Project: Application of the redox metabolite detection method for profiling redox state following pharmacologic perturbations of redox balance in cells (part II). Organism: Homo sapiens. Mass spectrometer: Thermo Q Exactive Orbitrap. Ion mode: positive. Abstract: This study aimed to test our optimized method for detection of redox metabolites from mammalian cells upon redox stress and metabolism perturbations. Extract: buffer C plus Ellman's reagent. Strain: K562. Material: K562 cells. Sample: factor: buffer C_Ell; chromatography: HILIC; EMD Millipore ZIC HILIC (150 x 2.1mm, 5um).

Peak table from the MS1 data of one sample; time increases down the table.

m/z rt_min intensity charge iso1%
664.460 3.78 1.3e5 - -
158.081 3.78 1.2e5 - -
162.076 3.78 1.2e5 - -
154.086 3.78 6.0e4 - -
335.084 3.81 5.3e5 - -
446.018 3.81 4.9e5 - -
172.115 3.81 3.8e5 - -
428.951 3.81 3.7e5 - -
74.098 3.81 1.8e5 - -
125.071 3.81 1.7e5 - -
399.249 3.81 1.1e5 - -
208.169 3.81 1.1e5 - -
91.054 3.81 1.1e5 - -
87.399 3.81 9.0e4 - -
430.948 3.81 8.7e4 - -
172.169 3.81 8.5e4 - -
111.091 3.81 7.6e4 - -
213.098 3.85 5.2e5 - -
214.090 3.85 3.3e5 - -
157.170 3.85 3.0e5 - -
279.101 3.85 2.4e5 - -
445.723 3.85 1.9e5 - -
692.556 3.85 1.6e5 - -
212.212 3.85 1.1e5 - -
560.468 3.85 9.1e4 - -
197.128 3.88 4.6e5 - -
689.213 3.88 3.5e5 - -
537.164 3.88 1.1e5 - -
83.775 3.88 1.1e5 - -
812.612 3.88 1.1e5 - -
158.096 3.88 9.0e4 - -
76.356 3.88 7.9e4 - -
436.931 3.92 3.4e5 - -
841.947 3.92 2.7e5 - -
227.102 3.92 2.5e5 - -
240.142 3.92 1.8e5 - -
199.169 3.92 1.2e5 - -
335.126 3.95 3.9e5 - -
104.070 3.95 3.8e5 - -
313.142 3.95 1.7e5 - -
215.139 3.95 1.3e5 - -
179.106 3.95 1.1e5 - -
142.086 3.95 8.6e4 - -
414.028 3.99 7.5e5 - -
103.500 3.99 2.6e5 - -
421.959 3.99 1.7e5 - -
264.143 3.99 1.7e5 - -
180.086 3.99 1.2e5 - -
285.132 3.99 7.5e4 - -
172.060 4.02 6.6e5 - -
251.077 4.06 7.2e5 - -
137.046 4.06 6.3e5 - -
817.930 4.06 4.3e5 1 45
257.112 4.06 2.2e5 - -
74.060 4.06 1.7e5 - -
159.149 4.06 1.0e5 - -
491.981 4.10 3.6e5 - -
435.938 4.10 2.9e5 - -
112.050 4.10 2.1e5 - -
258.108 4.10 1.8e5 - -
90.546 4.10 1.3e5 - -
158.117 4.13 2.2e5 - -
103.750 4.13 8.2e4 - -
184.180 4.17 1.1e5 - -
91.054 4.17 1.0e5 - -
155.081 4.20 2.3e5 - -
313.175 4.20 2.2e5 - -
167.081 4.20 2.1e5 - -
90.547 4.20 1.8e5 - -
194.084 4.20 1.5e5 - -
237.196 4.20 1.5e5 - -
103.626 4.20 6.9e4 - -
336.022 4.24 1.0e6 - -
174.076 4.27 2.5e5 - -
412.859 4.27 2.1e5 - -
355.063 4.27 1.8e5 - -
228.232 4.27 1.8e5 - -
444.031 4.31 8.3e5 1 17
414.229 4.31 7.3e5 - -
414.100 4.31 3.9e5 - -
180.065 4.31 3.2e5 - -
215.102 4.31 2.3e5 - -
146.117 4.31 2.2e5 - -
137.059 4.31 2.0e5 - -
119.085 4.31 1.4e5 - -
90.108 4.31 1.0e5 - -
291.126 4.34 2.9e5 - -
319.019 4.34 2.0e5 - -
158.154 4.38 2.2e5 - -
187.126 4.38 2.1e5 - -
157.097 4.38 1.9e5 - -
90.547 4.38 1.6e5 - -
350.985 4.41 3.1e5 - -
168.011 4.41 2.8e5 - -
220.204 4.41 1.8e5 - -
703.571 4.48 3.7e5 - -
115.063 4.52 3.4e5 - -
813.972 4.59 3.9e5 - -
166.072 4.59 2.2e5 - -
103.500 4.63 8.4e5 - -
220.102 4.63 6.7e5 - -
89.997 4.63 4.5e5 - -
98.023 4.63 3.6e5 - -
89.995 4.63 3.6e5 - -
221.115 4.66 8.4e5 - -
90.055 4.66 5.5e5 - -
328.138 4.66 3.7e5 - -
415.161 4.66 1.9e5 - -
103.751 4.66 1.8e5 - -
227.084 4.73 9.4e5 - -
229.154 4.73 8.6e5 - -
91.054 4.73 8.5e5 - -
215.138 4.73 6.6e5 - -
180.076 4.73 6.4e5 - -
114.037 4.73 5.4e5 - -
394.016 4.73 5.0e5 - -
138.066 4.73 4.2e5 - -
364.988 4.73 4.1e5 - -
174.058 4.73 3.8e5 - -
91.052 4.73 2.2e5 - -
263.120 4.73 2.0e5 - -
76.356 4.73 1.7e5 - -
217.064 4.73 1.7e5 - -
289.054 4.77 8.0e5 - -
426.204 4.77 7.3e5 - -
107.049 4.77 6.8e5 - -
166.098 4.77 3.3e5 - -
77.038 4.77 3.0e5 - -
410.173 4.77 2.9e5 - -
166.072 4.77 2.4e5 - -
88.278 4.77 2.3e5 - -
120.088 4.77 2.2e5 - -
572.084 4.77 2.0e5 - -
398.174 4.77 2.0e5 - -
121.065 4.77 1.6e5 - -
76.355 4.77 1.4e5 - -
175.110 4.80 1.0e6 - -
118.065 4.80 9.6e5 - -
167.083 4.80 7.3e5 - -
128.101 4.80 5.2e5 - -
121.078 4.80 4.9e5 - -
217.118 4.80 3.7e5 - -
111.081 4.80 3.7e5 - -
128.053 4.80 2.9e5 - -
706.536 4.80 2.8e5 1 47
190.086 4.80 2.6e5 - -
125.097 4.80 2.4e5 - -
132.065 4.80 2.4e5 - -
143.081 4.80 2.4e5 - -
182.048 4.80 2.4e5 - -
446.980 4.80 2.1e5 - -
119.073 4.80 2.1e5 - -
170.081 4.80 1.9e5 - -
355.005 4.80 1.9e5 - -
140.079 4.80 1.9e5 - -
272.112 4.80 1.7e5 - -
475.952 4.80 1.6e5 - -
84.509 4.80 1.2e5 - -
84.507 4.80 1.1e5 - -
308.117 4.80 8.4e4 - -
788.613 4.84 6.6e5 - -
787.602 4.84 5.7e5 - -
200.091 4.84 5.6e5 - -
88.076 4.84 4.7e5 - -
319.019 4.84 4.5e5 - -
758.567 4.84 4.3e5 - -
734.567 4.84 3.7e5 - -
138.102 4.84 3.7e5 - -
703.573 4.84 3.3e5 - -
375.098 4.84 3.1e5 - -
125.071 4.84 2.3e5 - -
298.114 4.84 2.1e5 - -
334.113 4.84 1.8e5 - -
450.932 4.84 1.8e5 - -
532.384 4.84 1.4e5 - -
762.590 4.87 5.0e5 1 25
128.070 4.87 2.2e5 - -
189.123 4.87 2.1e5 - -
168.032 4.87 1.9e5 - -
814.629 4.87 1.9e5 - -
744.588 4.87 1.6e5 1 50
143.154 4.87 1.6e5 - -
774.598 4.87 7.6e4 - -
180.102 4.87 6.5e4 - -
276.143 4.91 7.2e5 1 15
817.931 4.91 6.3e5 - -
295.157 4.91 3.1e5 - -
126.022 4.91 3.1e5 - -
414.028 4.91 2.5e5 - -
346.160 4.91 2.2e5 - -
747.607 4.91 2.1e5 1 30
440.267 4.91 2.1e5 - -
759.570 4.91 1.9e5 - -
302.123 4.91 1.9e5 - -
240.142 4.91 1.7e5 - -
718.572 4.91 1.6e5 - -
396.979 4.91 1.6e5 - -
474.009 4.91 1.2e5 - -
808.581 4.91 1.1e5 - -
383.216 4.91 1.0e5 - -
328.149 4.91 9.0e4 - -
246.169 4.91 8.2e4 - -
338.018 4.91 7.6e4 - -
190.014 4.91 7.6e4 - -
204.087 4.91 7.4e4 - -
395.126 4.94 3.9e5 - -
345.086 4.94 2.9e5 - -
174.076 4.94 2.3e5 - -
168.011 4.94 2.3e5 - -
279.133 4.94 1.1e5 - -
241.107 4.94 1.0e5 - -
212.212 4.94 6.7e4 - -
156.065 4.98 7.0e5 - -
139.098 4.98 2.9e5 - -
351.010 4.98 2.2e5 - -
291.126 4.98 1.8e5 - -
413.968 4.98 1.7e5 - -
200.175 4.98 1.5e5 - -
459.974 4.98 1.4e5 - -
496.938 4.98 1.4e5 - -
272.160 4.98 1.4e5 - -
830.903 4.98 1.3e5 - -
557.009 4.98 1.2e5 - -
219.133 4.98 1.2e5 - -
383.399 4.98 1.1e5 - -
159.117 4.98 1.0e5 - -
198.043 4.98 8.5e4 - -
719.575 4.98 8.1e4 - -
477.151 4.98 7.0e4 - -
292.138 4.98 6.0e4 - -
150.112 4.98 5.9e4 - -
155.106 4.98 5.6e4 - -
144.065 5.01 5.9e5 - -
201.087 5.01 3.1e5 - -
491.982 5.01 3.0e5 - -
440.184 5.01 2.9e5 - -
90.547 5.01 2.7e5 - -
818.929 5.01 2.3e5 1 29
90.546 5.01 2.2e5 - -
448.362 5.01 2.1e5 - -
148.060 5.01 2.1e5 - -
381.110 5.01 2.0e5 - -
218.102 5.01 1.9e5 - -
210.196 5.01 1.9e5 - -
114.055 5.01 1.7e5 - -
192.050 5.01 1.3e5 - -
464.373 5.01 1.1e5 - -
185.165 5.01 1.0e5 - -
365.206 5.01 8.6e4 - -
436.341 5.01 7.9e4 - -
90.659 5.01 7.5e4 - -
190.071 5.01 7.3e4 - -
193.133 5.01 7.0e4 - -
538.162 5.01 5.8e4 - -
194.067 5.05 1.5e5 - -
225.196 5.05 5.5e4 - -
219.195 5.05 5.1e4 - -
161.038 5.09 2.3e5 - -
139.123 5.09 2.3e5 - -
382.033 5.09 2.1e5 - -
444.031 5.09 1.9e5 - -
188.091 5.09 1.8e5 - -
426.169 5.09 1.2e5 - -
250.128 5.09 1.2e5 - -
263.160 5.09 1.1e5 - -
312.227 5.09 9.8e4 - -
333.334 5.09 7.7e4 - -
142.086 5.09 7.1e4 - -
774.597 5.09 6.1e4 - -
256.175 5.09 5.5e4 - -
301.048 5.12 7.7e5 - -
178.086 5.12 4.7e5 - -
123.055 5.12 2.3e5 - -
437.934 5.12 8.3e4 - -
127.123 5.12 7.3e4 - -
394.352 5.12 7.1e4 - -
120.055 5.12 6.5e4 - -
211.071 5.12 6.0e4 - -
350.326 5.12 6.0e4 - -
335.192 5.12 5.9e4 - -
204.030 5.12 5.4e4 - -
214.099 5.12 5.2e4 - -
474.378 5.12 5.1e4 - -
330.059 5.16 2.0e5 - -
217.154 5.16 9.5e4 - -
560.469 5.16 9.1e4 - -
74.098 5.16 9.0e4 - -
262.164 5.19 7.0e5 1 16
427.073 5.19 3.3e5 - -
242.113 5.19 1.5e5 - -
285.199 5.19 1.4e5 - -
125.036 5.19 1.2e5 - -
227.175 5.19 1.2e5 - -
144.138 5.19 1.0e5 - -
163.075 5.19 7.4e4 - -
460.269 5.19 6.8e4 - -
235.080 5.19 6.5e4 - -
242.157 5.19 5.8e4 - -
148.097 5.23 4.2e5 - -
298.114 5.23 1.8e5 - -
720.587 5.23 1.6e5 - -
735.570 5.23 1.4e5 - -
300.201 5.23 1.1e5 - -
438.378 5.23 1.1e5 - -
137.046 5.23 1.0e5 - -
316.149 5.23 1.0e5 - -
145.170 5.23 7.8e4 - -
168.065 5.23 7.6e4 - -
763.593 5.23 7.6e4 - -
89.071 5.23 7.5e4 - -
748.612 5.23 7.2e4 - -
174.127 5.23 6.4e4 - -
158.154 5.26 2.5e5 - -
279.158 5.26 2.2e5 - -
217.097 5.26 2.1e5 - -
120.065 5.26 1.6e5 - -
184.181 5.26 1.4e5 - -
159.149 5.26 1.2e5 - -
147.091 5.26 9.6e4 - -
509.217 5.26 9.6e4 - -
195.101 5.26 8.6e4 - -
854.883 5.26 8.4e4 - -
500.042 5.26 8.2e4 - -
333.334 5.26 8.1e4 - -
546.399 5.26 6.2e4 - -
187.107 5.30 6.1e5 - -
245.149 5.30 5.3e5 - -
258.108 5.30 4.9e5 - -
733.555 5.30 3.2e5 - -
136.076 5.30 3.0e5 - -
536.165 5.30 2.2e5 1 45
313.175 5.30 2.1e5 - -
146.060 5.30 2.1e5 - -
560.045 5.30 1.8e5 - -
83.060 5.30 1.6e5 - -
323.030 5.30 1.5e5 - -
123.091 5.30 1.5e5 - -
139.050 5.30 1.3e5 - -
163.086 5.30 1.2e5 - -
526.221 5.30 1.1e5 - -
150.055 5.30 9.2e4 - -
150.112 5.30 9.1e4 - -
774.633 5.30 8.6e4 - -
172.169 5.30 8.2e4 - -
90.091 5.30 8.0e4 - -
369.212 5.30 7.8e4 - -
172.116 5.33 4.5e5 - -
227.138 5.33 4.1e5 - -
126.066 5.33 4.1e5 - -
129.066 5.33 3.6e5 - -
134.108 5.33 3.2e5 - -
313.143 5.33 2.2e5 - -
138.116 5.33 1.9e5 - -
231.073 5.33 1.8e5 - -
219.174 5.33 1.5e5 - -
183.078 5.33 1.4e5 - -
116.107 5.33 1.3e5 - -
512.205 5.33 1.2e5 - -
469.436 5.33 1.2e5 - -
302.051 5.33 1.1e5 - -
235.169 5.33 1.1e5 - -
174.112 5.33 1.1e5 - -
74.060 5.33 1.1e5 - -
429.197 5.33 1.0e5 - -
101.060 5.33 1.0e5 - -
140.070 5.33 1.0e5 - -
399.249 5.33 9.9e4 - -
774.597 5.33 9.7e4 - -
172.133 5.33 8.9e4 - -
719.575 5.33 7.2e4 - -
167.106 5.33 6.3e4 - -
132.107 5.37 1.0e6 - -
370.233 5.37 1.0e6 1 24
203.102 5.37 8.4e5 - -
630.048 5.37 8.4e5 1 26
92.110 5.37 7.9e5 - -
221.092 5.37 7.6e5 - -
134.106 5.37 7.2e5 - -
133.099 5.37 6.5e5 - -
111.055 5.37 5.3e5 - -
132.095 5.37 5.2e5 - -
746.603 5.37 5.0e5 - -
804.942 5.37 5.0e5 1 29
271.038 5.37 4.4e5 - -
195.122 5.37 4.2e5 - -
86.099 5.37 3.8e5 - -
852.887 5.37 3.7e5 1 35
132.141 5.37 3.6e5 - -
782.959 5.37 3.2e5 1 37
789.617 5.37 3.2e5 1 35
228.195 5.37 3.1e5 - -
186.076 5.37 3.1e5 - -
86.094 5.37 2.8e5 - -
386.988 5.37 2.4e5 - -
243.170 5.37 2.3e5 - -
122.096 5.37 2.2e5 - -
228.232 5.37 2.2e5 - -
161.096 5.37 1.8e5 - -
132.093 5.37 1.8e5 - -
166.053 5.37 1.6e5 - -
